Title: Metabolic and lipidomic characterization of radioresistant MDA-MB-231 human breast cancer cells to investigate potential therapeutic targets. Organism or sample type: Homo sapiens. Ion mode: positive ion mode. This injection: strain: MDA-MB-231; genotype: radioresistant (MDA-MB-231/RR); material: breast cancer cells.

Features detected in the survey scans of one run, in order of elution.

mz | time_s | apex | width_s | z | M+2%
707.6 | 97 | 2.1e4 | 4 | - | -
794.2 | 97 | 2.0e4 | 8 | 1 | -
733.6 | 98 | 3.3e4 | 9 | - | -
733.2 | 98 | 2.8e4 | 2 | - | -
831.5 | 98 | 2.8e4 | 1 | - | -
823.3 | 98 | 2.5e4 | 19 | - | -
775.1 | 98 | 2.4e4 | 3 | - | -
704.3 | 98 | 2.3e4 | 7 | 1 | -
611.7 | 98 | 3.2e4 | 4 | - | -
1035.0 | 98 | 2.7e4 | 9 | - | -
1170.7 | 98 | 2.4e4 | 2 | - | -
735.6 | 98 | 2.1e4 | 2 | - | -
643.9 | 98 | 2.1e4 | 2 | - | -
836.3 | 98 | 2.1e4 | 10 | - | -
598.2 | 98 | 2.0e4 | 5 | - | -
522.3 | 98 | 2.0e4 | 5 | - | -
576.9 | 98 | 3.3e4 | 6 | - | -
782.5 | 98 | 3.0e4 | 1 | - | -
642.9 | 98 | 2.8e4 | 3 | - | -
806.6 | 98 | 2.4e4 | 1 | - | -
776.3 | 98 | 2.3e4 | 14 | - | -
806.5 | 98 | 2.3e4 | 7 | - | -
790.7 | 98 | 2.1e4 | 5 | - | -
580.4 | 98 | 2.0e4 | 2 | - | -
834.7 | 98 | 3.5e4 | 3 | - | -
746.5 | 98 | 3.2e4 | 8 | 1 | -
773.4 | 98 | 2.2e4 | 6 | - | -
833.3 | 98 | 2.2e4 | 2 | - | -
1168.1 | 98 | 2.0e4 | 1 | - | -
792.4 | 98 | 2.0e4 | 4 | - | -
718.4 | 98 | 2.4e4 | 4 | - | -
685.2 | 98 | 2.4e4 | 6 | - | -
684.2 | 98 | 2.2e4 | 2 | - | -
598.9 | 98 | 2.1e4 | 4 | - | -
986.5 | 98 | 2.1e4 | 2 | - | -
747.3 | 98 | 2.0e4 | 5 | - | -
671.2 | 98 | 2.0e4 | 1 | - | -
565.2 | 98 | 2.0e4 | 7 | - | -
641.0 | 98 | 2.6e4 | 7 | - | -
583.1 | 98 | 2.4e4 | 2 | - | -
584.6 | 98 | 2.4e4 | 2 | - | -
821.5 | 98 | 2.3e4 | 1 | - | -
831.1 | 98 | 2.1e4 | 3 | - | -
550.6 | 98 | 2.0e4 | 5 | - | -
895.7 | 98 | 3.7e4 | 5 | - | -
774.8 | 98 | 3.3e4 | 17 | - | -
808.5 | 98 | 2.5e4 | 6 | - | -
641.3 | 98 | 2.4e4 | 4 | - | -
606.3 | 98 | 2.0e4 | 4 | - | -
734.6 | 98 | 3.6e4 | 4 | - | -
609.6 | 98 | 3.3e4 | 3 | - | -
814.5 | 98 | 2.8e4 | 6 | - | -
630.8 | 98 | 2.8e4 | 2 | - | -
983.4 | 98 | 2.4e4 | 3 | - | -
1036.3 | 99 | 3.1e4 | 5 | - | -
687.7 | 99 | 2.8e4 | 9 | - | -
732.2 | 99 | 2.7e4 | 1 | - | -
808.6 | 99 | 2.5e4 | 5 | - | -
537.3 | 99 | 2.0e4 | 10 | - | -
595.2 | 99 | 3.7e4 | 3 | - | -
814.8 | 99 | 3.3e4 | 9 | - | -
832.8 | 99 | 3.0e4 | 7 | - | -
641.6 | 99 | 2.9e4 | 1 | - | -
606.5 | 99 | 2.4e4 | 10 | - | -
789.2 | 99 | 4.1e4 | 4 | - | -
895.6 | 99 | 3.8e4 | 8 | - | -
758.1 | 99 | 3.4e4 | 8 | - | -
577.5 | 99 | 2.9e4 | 8 | - | -
986.3 | 99 | 2.7e4 | 6 | - | -
823.2 | 99 | 2.5e4 | 17 | - | -
508.7 | 99 | 2.6e4 | 6 | - | -
627.0 | 99 | 2.5e4 | 2 | - | -
523.4 | 99 | 2.5e4 | 3 | - | -
686.1 | 99 | 2.4e4 | 9 | - | -
612.4 | 99 | 2.3e4 | 2 | - | -
810.3 | 99 | 2.2e4 | 5 | - | -
537.0 | 99 | 2.2e4 | 7 | - | -
748.5 | 99 | 2.0e4 | 2 | - | -
625.0 | 99 | 4.1e4 | 12 | 1 | -
485.0 | 99 | 2.4e4 | 9 | - | -
684.6 | 99 | 2.2e4 | 4 | - | -
746.5 | 99 | 3.5e4 | 5 | - | -
593.2 | 99 | 3.4e4 | 1 | - | -
833.0 | 99 | 2.7e4 | 3 | - | -
702.8 | 99 | 2.1e4 | 7 | - | -
784.1 | 99 | 2.1e4 | 2 | - | -
987.2 | 99 | 2.1e4 | 1 | - | -
796.1 | 99 | 2.0e4 | 1 | - | -
718.4 | 99 | 2.6e4 | 7 | - | -
842.8 | 99 | 2.3e4 | 6 | 1 | -
533.3 | 99 | 2.2e4 | 8 | - | -
551.1 | 99 | 2.1e4 | 1 | - | -
594.4 | 99 | 3.9e4 | 3 | - | -
532.4 | 99 | 3.0e4 | 0 | - | -
1026.1 | 99 | 2.5e4 | 1 | 1 | -
688.1 | 99 | 2.1e4 | 4 | - | -
783.8 | 99 | 2.0e4 | 1 | - | -
643.0 | 99 | 2.0e4 | 7 | - | -
612.9 | 100 | 3.4e4 | 3 | - | -
806.6 | 100 | 2.6e4 | 2 | 1 | -
896.4 | 100 | 2.4e4 | 5 | - | -
778.3 | 100 | 2.3e4 | 7 | - | -
719.4 | 100 | 2.1e4 | 5 | - | -
1037.7 | 100 | 2.1e4 | 4 | - | -
832.4 | 100 | 3.0e4 | 3 | - | -
706.5 | 100 | 2.7e4 | 8 | - | -
480.6 | 100 | 2.7e4 | 7 | - | -
671.0 | 100 | 2.2e4 | 8 | - | -
657.1 | 100 | 2.1e4 | 6 | - | -
1039.8 | 100 | 2.1e4 | 4 | 1 | -
1056.2 | 100 | 2.0e4 | 2 | 1 | -
639.3 | 100 | 2.3e4 | 7 | - | -
1033.4 | 100 | 2.3e4 | 5 | - | -
591.4 | 100 | 2.1e4 | 3 | - | -
586.6 | 100 | 2.0e4 | 3 | - | -
835.0 | 100 | 2.7e4 | 9 | - | -
809.2 | 100 | 2.2e4 | 2 | - | -
1042.6 | 100 | 2.0e4 | 2 | - | -
532.2 | 100 | 3.7e4 | 6 | - | -
608.0 | 100 | 3.4e4 | 6 | - | -
1036.4 | 100 | 2.4e4 | 2 | - | -
744.4 | 100 | 2.2e4 | 6 | - | -
600.2 | 100 | 2.2e4 | 3 | - | -
836.4 | 100 | 2.1e4 | 2 | - | -
596.9 | 100 | 2.1e4 | 7 | - | -
777.7 | 100 | 2.1e4 | 1 | - | -
640.5 | 100 | 2.1e4 | 2 | - | -
563.3 | 100 | 3.5e4 | 2 | - | -
832.0 | 100 | 2.4e4 | 2 | - | -
597.2 | 100 | 2.0e4 | 1 | - | -
831.1 | 100 | 2.0e4 | 5 | - | -
1168.5 | 100 | 2.8e4 | 3 | - | -
614.1 | 100 | 2.7e4 | 5 | - | -
846.6 | 100 | 2.2e4 | 3 | - | -
893.9 | 100 | 2.1e4 | 1 | - | -
593.5 | 100 | 4.3e4 | 3 | - | -
563.0 | 100 | 4.2e4 | 5 | 1 | -
815.2 | 100 | 4.2e4 | 1 | - | -
799.8 | 100 | 3.2e4 | 2 | - | -
577.6 | 100 | 2.9e4 | 10 | - | -
757.8 | 100 | 2.6e4 | 4 | - | -
985.0 | 100 | 2.5e4 | 5 | - | -
826.0 | 100 | 2.5e4 | 5 | - | -
813.0 | 100 | 2.1e4 | 13 | - | -
724.4 | 100 | 2.0e4 | 2 | - | -
613.1 | 101 | 3.4e4 | 10 | - | -
721.3 | 101 | 2.7e4 | 5 | - | -
797.6 | 101 | 2.7e4 | 10 | - | -
798.8 | 101 | 2.7e4 | 3 | - | -
734.5 | 101 | 2.6e4 | 6 | - | -
1034.5 | 101 | 2.5e4 | 6 | - | -
822.5 | 101 | 2.2e4 | 9 | - | -
564.9 | 101 | 2.1e4 | 7 | - | -
824.7 | 101 | 2.0e4 | 1 | - | -
796.5 | 101 | 3.0e4 | 7 | - | -
776.3 | 101 | 2.6e4 | 7 | - | -
795.8 | 101 | 2.4e4 | 2 | - | -
627.9 | 101 | 2.3e4 | 4 | - | -
823.7 | 101 | 2.3e4 | 2 | - | -
671.5 | 101 | 2.2e4 | 7 | - | -
758.4 | 101 | 3.4e4 | 3 | - | -
586.3 | 101 | 3.2e4 | 2 | - | -
703.6 | 101 | 3.0e4 | 18 | - | -
624.5 | 101 | 2.6e4 | 6 | - | -
575.5 | 101 | 2.5e4 | 3 | - | -
844.0 | 101 | 2.0e4 | 2 | - | -
760.0 | 101 | 4.0e4 | 1 | - | -
825.7 | 101 | 2.4e4 | 1 | 1 | -
676.3 | 101 | 2.3e4 | 5 | 1 | -
796.7 | 101 | 2.2e4 | 3 | - | -
684.3 | 101 | 3.0e4 | 2 | - | -
686.0 | 101 | 2.7e4 | 8 | - | -
591.4 | 101 | 2.5e4 | 3 | - | -
985.6 | 101 | 2.4e4 | 1 | 1 | -
629.0 | 101 | 2.4e4 | 5 | - | -
897.3 | 101 | 2.1e4 | 2 | - | -
623.7 | 101 | 2.5e4 | 10 | - | -
896.9 | 101 | 2.4e4 | 2 | - | -
616.5 | 101 | 2.3e4 | 19 | - | -
1008.6 | 101 | 2.0e4 | 9 | - | -
592.6 | 101 | 4.2e4 | 6 | - | -
1013.9 | 101 | 3.6e4 | 4 | - | -
595.9 | 101 | 3.2e4 | 17 | 1 | -
821.0 | 101 | 3.0e4 | 9 | 1 | -
600.5 | 101 | 2.5e4 | 4 | - | -
623.8 | 101 | 2.5e4 | 6 | - | -
810.3 | 101 | 2.5e4 | 5 | - | -
627.7 | 101 | 2.5e4 | 7 | - | -
1026.6 | 101 | 2.1e4 | 5 | 1 | -
621.6 | 101 | 2.0e4 | 1 | - | -
986.4 | 101 | 2.9e4 | 5 | - | -
747.4 | 101 | 2.5e4 | 6 | - | -
772.6 | 101 | 2.3e4 | 10 | - | -
813.6 | 101 | 2.2e4 | 4 | - | -
579.5 | 101 | 2.1e4 | 1 | - | -
608.4 | 102 | 4.0e4 | 7 | - | -
775.6 | 102 | 3.6e4 | 1 | - | -
685.2 | 102 | 2.2e4 | 7 | - | -
843.5 | 102 | 2.0e4 | 2 | - | -
592.2 | 102 | 3.2e4 | 6 | - | -
